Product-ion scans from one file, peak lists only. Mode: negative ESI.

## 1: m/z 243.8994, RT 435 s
Mass:
243.8993 197.9063 61.9884
Relative intensity:
100 30 68

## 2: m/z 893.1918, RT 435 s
Mass:
893.1919
Relative intensity:
100

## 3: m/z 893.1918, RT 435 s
Mass:
707.1404 687.1363 667.1332 447.0603 202.0788
Relative intensity:
40 27 33 27 100

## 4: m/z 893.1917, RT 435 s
Mass:
707.1440 687.1382 202.0788
Relative intensity:
51 51 100

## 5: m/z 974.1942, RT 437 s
Mass:
974.1951
Relative intensity:
100

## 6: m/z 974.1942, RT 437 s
Mass:
974.1946 202.0788
Relative intensity:
100 12

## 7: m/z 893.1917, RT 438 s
Mass:
893.1929
Relative intensity:
100

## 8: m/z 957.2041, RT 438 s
Mass:
957.2040 937.2010 791.1595 771.1569 751.1471 731.1416 202.0788
Relative intensity:
100 5 5 6 5 6 7

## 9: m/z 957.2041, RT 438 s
Mass:
957.2043 771.1560 202.0788
Relative intensity:
100 7 7

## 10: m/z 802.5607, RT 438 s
Mass:
802.5608
Relative intensity:
100

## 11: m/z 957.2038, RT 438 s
Mass:
957.2033
Relative intensity:
100

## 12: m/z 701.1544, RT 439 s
Mass:
701.1546
Relative intensity:
100

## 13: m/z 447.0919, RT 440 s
Mass:
447.0919
Relative intensity:
100

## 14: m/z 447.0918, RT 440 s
Mass:
401.0864 329.0470 311.0366 202.0788 175.0207 155.0146 133.0129 105.0178 96.9928 94.9970
Relative intensity:
64 100 25 98 29 36 23 56 62 36

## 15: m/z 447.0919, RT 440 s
Mass:
401.0866 329.0473 311.0362 202.0788 175.0208 155.0147 96.9927
Relative intensity:
80 100 12 27 12 17 14

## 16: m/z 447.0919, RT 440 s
Mass:
401.0865 329.0471 311.0367 309.0392 231.0135 202.0788 201.0194 175.0209 173.0251 155.0146 133.0129 105.0177 96.9927 94.9971
Relative intensity:
96 100 10 7 6 25 6 16 7 18 7 7 13 6

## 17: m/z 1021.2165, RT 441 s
Mass:
1021.2174 1001.2114 835.1690 815.1630 795.1568 775.1484 755.1432 715.1308 202.0788
Relative intensity:
100 5 6 7 6 5 4 4 6

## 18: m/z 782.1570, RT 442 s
Mass:
782.1628 202.0788
Relative intensity:
100 77

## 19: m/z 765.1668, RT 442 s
Mass:
765.1668
Relative intensity:
100

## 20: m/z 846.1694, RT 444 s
Mass:
846.1698 88.9880
Relative intensity:
100 64

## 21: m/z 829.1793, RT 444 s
Mass:
829.1797 202.0788
Relative intensity:
100 24

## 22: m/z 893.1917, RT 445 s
Mass:
893.1918
Relative intensity:
100

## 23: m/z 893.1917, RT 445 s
Mass:
893.1913 202.0788 99.2449
Relative intensity:
100 12 5

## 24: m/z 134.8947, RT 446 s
Mass:
135.0425 134.8949 134.8669
Relative intensity:
5 100 8

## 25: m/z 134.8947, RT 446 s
Mass:
135.0424 134.8949 134.8661
Relative intensity:
8 100 18

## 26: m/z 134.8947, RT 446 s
Mass:
135.0424 134.8948 134.8660
Relative intensity:
10 100 23

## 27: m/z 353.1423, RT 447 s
Mass:
353.1425 202.0788 116.9287 115.9208 99.9259
Relative intensity:
100 7 22 9 14

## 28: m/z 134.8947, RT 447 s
Mass:
135.0425 134.8949 134.8660
Relative intensity:
2 100 4

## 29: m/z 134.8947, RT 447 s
Mass:
135.0423 134.8948 134.8666
Relative intensity:
4 100 10

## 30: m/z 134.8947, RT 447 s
Mass:
135.0430 134.8948 134.8659
Relative intensity:
8 100 30
